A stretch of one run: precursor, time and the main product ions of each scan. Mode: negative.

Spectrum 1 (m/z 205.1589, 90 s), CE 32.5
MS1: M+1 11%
TALL [>33%]: 205.1590
SHORT [<8%]: 90.9318, 162.8921

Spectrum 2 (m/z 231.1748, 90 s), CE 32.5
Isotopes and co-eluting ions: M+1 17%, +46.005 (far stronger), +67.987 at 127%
TALL [>33%]: 231.1750
SHORT [<8%]: 92.1003

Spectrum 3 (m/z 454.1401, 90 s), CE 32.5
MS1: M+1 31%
TALL [>33%]: 59.0124, 175.9516, 277.1808, 394.1203
MEDIUM [8-33%]: 92.0988, 131.9614, 133.9405, 151.9510, 205.1581, 231.1752, 233.1919, 278.1846, 422.0693
SHORT [<8%]: 176.1159, 273.2260

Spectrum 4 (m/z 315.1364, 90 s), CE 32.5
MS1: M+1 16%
TALL [>33%]: 315.1368
SHORT [<8%]: 67.9088, 85.8653, 92.0991, 117.1199, 148.9064, 210.9801, 231.1747, 269.2677, 298.8258

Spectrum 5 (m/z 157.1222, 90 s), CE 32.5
TALL [>33%]: 113.9248, 157.1222
MEDIUM [8-33%]: 59.0123, 98.9374
SHORT [<8%]: 57.0330, 113.0955, 114.9328, 139.0751

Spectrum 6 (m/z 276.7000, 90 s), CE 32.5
TALL [>33%]: 52.4477, 55.1371, 57.0715, 60.5163, 70.4916, 76.4529, 85.7641, 92.1028, 109.3665, 117.3037, 131.8728, 176.7016, 200.6691

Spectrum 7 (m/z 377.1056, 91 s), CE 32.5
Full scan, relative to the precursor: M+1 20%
TALL [>33%]: 115.9193, 116.9271, 231.1751, 359.0959
MEDIUM [8-33%]: 99.9243, 100.9320, 257.1539, 315.1053, 377.1067
SHORT [<8%]: 92.1011, 229.1596

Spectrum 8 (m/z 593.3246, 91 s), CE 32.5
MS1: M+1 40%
TALL [>33%]: 315.1369
MEDIUM [8-33%]: 277.1807

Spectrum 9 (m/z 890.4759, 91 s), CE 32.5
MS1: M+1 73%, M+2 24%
TALL [>33%]: 175.9516, 277.1817, 612.2879
MEDIUM [8-33%]: 92.0983, 92.1034, 133.9412, 181.1567, 231.1739, 299.0752, 317.1175, 394.1190, 605.9774, 639.7314

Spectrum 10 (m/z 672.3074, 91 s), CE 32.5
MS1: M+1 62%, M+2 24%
TALL [>33%]: 92.1020, 175.9518, 277.1801, 394.1204, 612.2896
MEDIUM [8-33%]: 59.0123, 59.9039, 65.0499, 155.9062, 160.8356, 176.2077, 231.1749, 380.8974

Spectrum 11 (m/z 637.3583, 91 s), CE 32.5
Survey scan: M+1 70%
TALL [>33%]: 159.0138, 277.1806, 359.1707, 637.3578
MEDIUM [8-33%]: 59.0123, 92.1005, 203.8164, 235.1929, 380.1927, 577.3453, 602.6271

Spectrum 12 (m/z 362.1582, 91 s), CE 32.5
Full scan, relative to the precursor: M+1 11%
TALL [>33%]: 61.9869
SHORT [<8%]: 362.1587

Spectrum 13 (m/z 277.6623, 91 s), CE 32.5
TALL [>33%]: 59.0123
MEDIUM [8-33%]: 205.1591, 233.1907

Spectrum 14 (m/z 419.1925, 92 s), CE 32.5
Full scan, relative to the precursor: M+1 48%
TALL [>33%]: 59.0123, 159.0140, 277.1807, 359.1716, 419.1908
MEDIUM [8-33%]: 79.0394, 90.9350, 92.1021, 205.1582

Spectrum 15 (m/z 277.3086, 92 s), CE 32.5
TALL [>33%]: 59.0123
MEDIUM [8-33%]: 205.1591, 233.1908

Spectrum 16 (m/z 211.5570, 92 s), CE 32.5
TALL [>33%]: 154.0624, 167.1430
MEDIUM [8-33%]: 92.0980, 92.1030, 109.0644, 111.0802
SHORT [<8%]: 75.0147

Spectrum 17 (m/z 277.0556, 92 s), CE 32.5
TALL [>33%]: 59.0123
MEDIUM [8-33%]: 101.9300, 106.0001, 205.1595

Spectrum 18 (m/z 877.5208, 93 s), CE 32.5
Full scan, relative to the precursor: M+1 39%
TALL [>33%]: 92.1017
MEDIUM [8-33%]: 214.0293, 238.1928, 249.7923, 299.1624, 494.3904

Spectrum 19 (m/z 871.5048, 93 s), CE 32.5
TALL [>33%]: 70.9945, 92.0997, 254.1357, 852.2253

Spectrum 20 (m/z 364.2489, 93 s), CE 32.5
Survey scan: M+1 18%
TALL [>33%]: 59.0124, 364.2494
MEDIUM [8-33%]: 146.0808
SHORT [<8%]: 104.0704, 128.0704, 205.1590, 274.7653, 284.8569

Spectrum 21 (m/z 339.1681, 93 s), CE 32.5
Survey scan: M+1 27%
TALL [>33%]: 61.9869
MEDIUM [8-33%]: 92.1010, 100.9531, 140.0094, 316.7776
SHORT [<8%]: 65.9122

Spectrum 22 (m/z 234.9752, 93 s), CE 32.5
TALL [>33%]: 59.0123
SHORT [<8%]: 207.9518

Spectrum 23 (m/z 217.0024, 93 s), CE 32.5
TALL [>33%]: 59.0124, 174.9915
MEDIUM [8-33%]: 217.0026

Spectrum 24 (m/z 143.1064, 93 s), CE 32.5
TALL [>33%]: 143.1066
MEDIUM [8-33%]: 85.0029
SHORT [<8%]: 57.0330, 59.0122, 77.9266, 92.0983, 92.1029, 97.0644, 99.0801, 115.9193, 125.0595

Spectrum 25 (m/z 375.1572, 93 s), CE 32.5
TALL [>33%]: 92.1002, 193.8829, 295.7932, 315.1369
MEDIUM [8-33%]: 61.0115, 110.0351, 115.9102

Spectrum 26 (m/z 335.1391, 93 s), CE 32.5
TALL [>33%]: 51.3388, 68.4393, 73.0226, 77.7844, 92.1006, 105.5900, 137.5021, 195.3503, 234.7419

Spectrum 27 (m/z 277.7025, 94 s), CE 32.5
TALL [>33%]: 59.0123
MEDIUM [8-33%]: 177.0791, 182.2094, 198.8618, 205.1595, 233.1911

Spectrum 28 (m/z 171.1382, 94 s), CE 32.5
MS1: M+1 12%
TALL [>33%]: 171.1380
SHORT [<8%]: 53.9134, 59.0122, 78.9577, 99.0805, 111.0805, 116.8786, 127.1113, 153.0912, 167.0776

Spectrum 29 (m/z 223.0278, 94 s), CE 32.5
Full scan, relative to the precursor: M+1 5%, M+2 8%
TALL [>33%]: 223.0277
SHORT [<8%]: 59.0124, 74.9893, 92.1025, 166.0628

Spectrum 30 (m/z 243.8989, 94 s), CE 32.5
TALL [>33%]: 61.9868
MEDIUM [8-33%]: 115.9192, 197.9053, 243.8994
SHORT [<8%]: 100.9322

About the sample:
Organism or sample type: Homo sapiens
Mass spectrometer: Thermo Q Exactive Orbitrap
Material: cultured CD34+-derived reticulocytes
Method: lipidomics, negative mode
Extract: MeOH:MeCN:H2O (5:3:2)
Title: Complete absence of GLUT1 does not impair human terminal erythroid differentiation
